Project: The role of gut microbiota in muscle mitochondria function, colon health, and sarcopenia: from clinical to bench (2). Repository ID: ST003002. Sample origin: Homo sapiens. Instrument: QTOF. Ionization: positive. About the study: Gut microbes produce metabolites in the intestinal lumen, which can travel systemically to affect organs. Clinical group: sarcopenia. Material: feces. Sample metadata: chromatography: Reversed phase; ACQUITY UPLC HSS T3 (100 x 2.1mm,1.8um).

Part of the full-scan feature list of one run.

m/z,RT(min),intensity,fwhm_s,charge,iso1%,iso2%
170.118,3.52,5.8e2,3,-,-,-
93.070,3.52,4.7e2,29,-,-,-
285.130,3.52,4.0e2,14,-,-,-
149.096,3.52,4.0e2,15,-,-,-
193.084,3.52,3.0e2,14,-,-,-
357.200,3.52,2.6e2,2,-,-,-
205.122,3.52,2.5e2,6,-,-,-
225.111,3.53,1.8e3,16,-,-,-
174.055,3.53,7.8e2,3,-,-,-
163.112,3.53,7.2e2,4,-,-,-
128.050,3.53,6.1e2,2,-,-,-
245.138,3.53,5.7e2,2,-,-,-
106.505,3.53,4.3e2,2,-,-,-
115.957,3.53,2.4e2,5,-,-,-
627.282,3.54,1.2e3,2,-,-,-
259.939,3.54,2.8e2,8,-,-,-
287.113,3.55,1.1e3,2,-,-,-
239.089,3.55,4.8e2,5,-,-,-
69.994,3.55,3.5e2,10,-,-,-
257.139,3.55,2.6e2,4,-,-,-
148.039,3.56,1.1e3,3,-,-,-
253.105,3.56,5.4e2,32,-,-,-
213.112,3.56,4.4e2,6,-,-,-
321.131,3.56,3.7e2,10,-,-,-
169.085,3.56,3.5e2,5,-,-,-
181.086,3.56,3.4e2,2,-,-,-
215.083,3.56,2.9e2,4,-,-,-
153.091,3.57,5.5e2,16,-,-,-
141.091,3.57,4.8e2,30,-,-,-
195.101,3.57,3.7e2,24,-,-,-
262.981,3.57,5.7e2,37,-,-,-
333.166,3.57,2.9e2,2,-,-,-
344.254,3.58,4.4e2,9,-,-,-
271.152,3.58,4.1e2,5,-,-,-
271.060,3.58,3.8e2,6,-,-,-
269.174,3.59,6.9e2,3,-,-,-
287.139,3.59,4.5e2,2,-,-,-
151.075,3.59,3.8e2,22,-,-,-
81.034,3.59,3.5e2,7,-,-,-
171.101,3.59,2.4e2,4,-,-,-
281.136,3.60,1.1e3,39,-,-,-
560.326,3.60,5.0e2,2,-,-,-
453.342,3.61,7.7e2,3,-,-,-
109.065,3.61,5.7e2,43,-,-,-
111.044,3.61,3.2e2,16,-,-,-
339.180,3.61,2.6e2,6,-,-,-
127.075,3.62,6.0e2,36,-,-,-
475.324,3.62,5.6e2,2,-,-,-
255.121,3.62,4.1e2,9,-,-,-
211.095,3.62,3.1e2,12,-,-,-
139.074,3.62,2.8e2,4,-,-,-
625.270,3.62,9.0e2,5,-,-,-
126.091,3.62,4.8e2,5,-,-,-
342.201,3.62,4.0e2,3,-,-,-
256.964,3.63,1.7e3,60,-,-,-
180.978,3.63,1.7e3,118,-,-,-
585.287,3.63,7.9e2,2,-,-,-
241.105,3.63,7.6e2,12,-,-,-
208.097,3.63,4.3e2,2,-,-,-
257.138,3.63,3.4e2,6,-,-,-
87.044,3.64,8.9e2,15,-,-,-
283.152,3.64,7.2e2,32,-,-,-
169.084,3.64,2.6e2,11,-,-,-
320.197,3.65,9.1e2,4,-,-,-
125.096,3.65,5.6e2,24,-,-,-
360.227,3.65,3.5e2,2,-,-,-
325.174,3.66,6.2e2,6,-,-,-
95.085,3.66,5.7e2,55,-,-,-
267.158,3.66,3.8e2,34,-,-,-
131.950,3.66,3.0e2,3,-,-,-
210.110,3.67,1.4e3,4,-,-,-
110.097,3.67,1.1e3,5,-,-,-
279.120,3.67,1.1e3,27,-,-,-
265.142,3.67,6.0e2,36,-,-,-
375.248,3.67,5.7e2,2,-,-,-
254.070,3.67,4.0e2,4,-,-,-
229.143,3.67,3.2e2,6,-,-,-
321.132,3.67,2.7e2,4,-,-,-
669.305,3.68,9.6e2,3,-,-,-
133.102,3.68,4.1e2,12,-,-,-
107.049,3.68,3.9e2,3,-,-,-
125.026,3.68,3.1e2,6,-,-,-
251.126,3.69,1.0e3,13,-,-,-
473.238,3.69,9.6e2,3,-,-,-
207.100,3.69,8.3e2,35,-,-,-
155.070,3.69,4.5e2,17,-,-,-
239.126,3.70,1.2e3,34,-,-,-
412.143,3.70,9.7e2,4,-,-,-
193.122,3.70,7.3e2,6,-,-,-
243.123,3.70,6.5e2,4,-,-,-
151.112,3.70,6.1e2,16,-,-,-
81.033,3.70,3.8e2,25,-,-,-
179.107,3.71,1.0e3,6,-,-,-
165.090,3.71,7.5e2,30,-,-,-
281.077,3.71,4.5e2,3,-,-,-
182.082,3.71,4.5e2,5,-,-,-
83.086,3.71,4.3e2,4,-,-,-
140.107,3.71,3.8e2,5,-,-,-
126.091,3.72,8.5e2,3,-,-,-
604.352,3.72,7.5e2,2,-,-,-
801.333,3.72,5.7e2,4,-,-,-
347.157,3.72,5.4e2,6,-,-,-
189.131,3.72,5.1e2,4,-,-,-
97.065,3.72,4.1e2,32,-,-,-
334.212,3.72,8.9e2,3,-,-,-
629.312,3.72,8.2e2,2,-,-,-
331.128,3.72,6.0e2,3,-,-,-
119.085,3.72,4.1e2,4,-,-,-
270.181,3.73,7.1e2,3,-,-,-
98.060,3.73,5.4e2,2,-,-,-
183.138,3.74,5.7e2,28,-,-,-
443.227,3.74,5.6e2,3,-,-,-
169.122,3.74,4.3e2,20,-,-,-
163.133,3.74,3.8e2,14,-,-,-
67.054,3.74,3.6e2,20,-,-,-
295.114,3.74,2.7e2,4,-,-,-
357.120,3.75,4.9e2,3,-,-,-
177.948,3.75,3.8e2,10,-,-,-
71.953,3.75,3.4e2,17,-,-,-
83.050,3.75,3.4e2,3,-,-,-
235.132,3.75,3.1e2,3,-,-,-
71.049,3.76,3.8e2,21,-,-,-
213.112,3.76,3.6e2,7,-,-,-
111.080,3.76,2.7e2,3,-,-,-
223.132,3.77,1.1e3,41,-,-,-
237.109,3.77,9.2e2,29,-,-,-
95.049,3.77,6.2e2,29,-,-,-
271.153,3.77,6.1e2,3,-,-,-
625.266,3.77,4.4e2,7,-,-,-
355.182,3.77,4.0e2,2,-,-,-
361.173,3.78,1.1e3,3,-,-,-
357.697,3.78,9.0e2,2,-,-,-
713.334,3.78,8.8e2,3,-,-,-
197.117,3.78,8.6e2,31,-,-,-
360.176,3.78,6.0e2,2,-,-,-
355.220,3.78,5.9e2,2,-,-,-
349.184,3.78,5.0e2,2,-,-,-
137.096,3.78,4.1e2,25,-,-,-
136.922,3.78,4.1e2,17,-,-,-
157.974,3.78,3.5e2,5,-,-,-
339.190,3.79,1.4e3,2,-,-,-
266.137,3.79,1.3e3,4,-,-,-
194.117,3.79,1.3e3,4,1,23,-
125.025,3.79,2.8e2,3,-,-,-
167.106,3.80,2.0e3,7,-,-,-
149.096,3.80,6.6e2,4,-,-,-
322.201,3.81,5.2e2,2,-,-,-
107.086,3.81,5.1e2,36,-,-,-
265.084,3.81,4.5e2,2,-,-,-
163.112,3.81,4.1e2,12,-,-,-
244.154,3.81,3.6e2,2,-,-,-
121.102,3.81,3.3e2,15,-,-,-
382.221,3.82,8.2e2,3,-,-,-
340.211,3.82,7.6e2,2,-,-,-
205.122,3.82,4.4e2,39,-,-,-
199.094,3.82,3.2e2,4,-,-,-
165.130,3.82,3.1e2,5,-,-,-
137.060,3.82,2.8e2,11,-,-,-
208.097,3.82,1.4e3,2,-,-,-
648.378,3.82,6.6e2,2,-,-,-
673.339,3.82,6.0e2,2,-,-,-
340.179,3.82,3.9e2,2,-,-,-
329.187,3.82,3.8e2,2,-,-,-
105.070,3.82,3.0e2,6,-,-,-
230.079,3.83,6.8e2,3,-,-,-
299.147,3.84,3.0e2,7,-,-,-
225.148,3.85,7.0e2,38,-,-,-
172.134,3.85,6.0e2,15,-,-,-
155.107,3.86,6.6e2,17,-,-,-
255.121,3.86,3.8e2,16,-,-,-
379.176,3.86,3.3e2,2,-,-,-
379.711,3.87,1.1e3,3,-,-,-
361.172,3.87,9.3e2,2,-,-,-
377.234,3.87,9.2e2,3,-,-,-
757.359,3.87,7.7e2,3,-,-,-
371.197,3.87,5.0e2,2,-,-,-
368.720,3.87,4.1e2,2,-,-,-
111.044,3.87,3.6e2,14,-,-,-
119.085,3.87,3.3e2,6,-,-,-
77.039,3.87,2.9e2,8,-,-,-
363.177,3.87,2.7e2,4,-,-,-
382.188,3.87,7.4e2,3,-,-,-
211.095,3.87,3.2e2,6,-,-,-
107.050,3.87,2.6e2,5,-,-,-
241.144,3.88,1.1e3,32,-,-,-
291.124,3.88,8.9e2,3,-,-,-
86.507,3.88,8.3e2,2,-,-,-
216.050,3.88,4.6e2,2,-,-,-
350.232,3.88,4.0e2,3,-,-,-
195.101,3.88,3.0e2,10,-,-,-
151.075,3.88,2.9e2,11,-,-,-
221.116,3.89,9.8e2,36,-,-,-
295.152,3.89,7.9e2,41,-,-,-
235.003,3.89,5.0e2,2,-,-,-
307.013,3.89,4.6e2,2,-,-,-
309.130,3.89,3.9e2,34,-,-,-
79.055,3.90,5.1e2,40,-,-,-
273.062,3.90,4.0e2,2,-,-,-
639.280,3.90,3.3e2,3,-,-,-
240.987,3.90,3.2e2,16,-,-,-
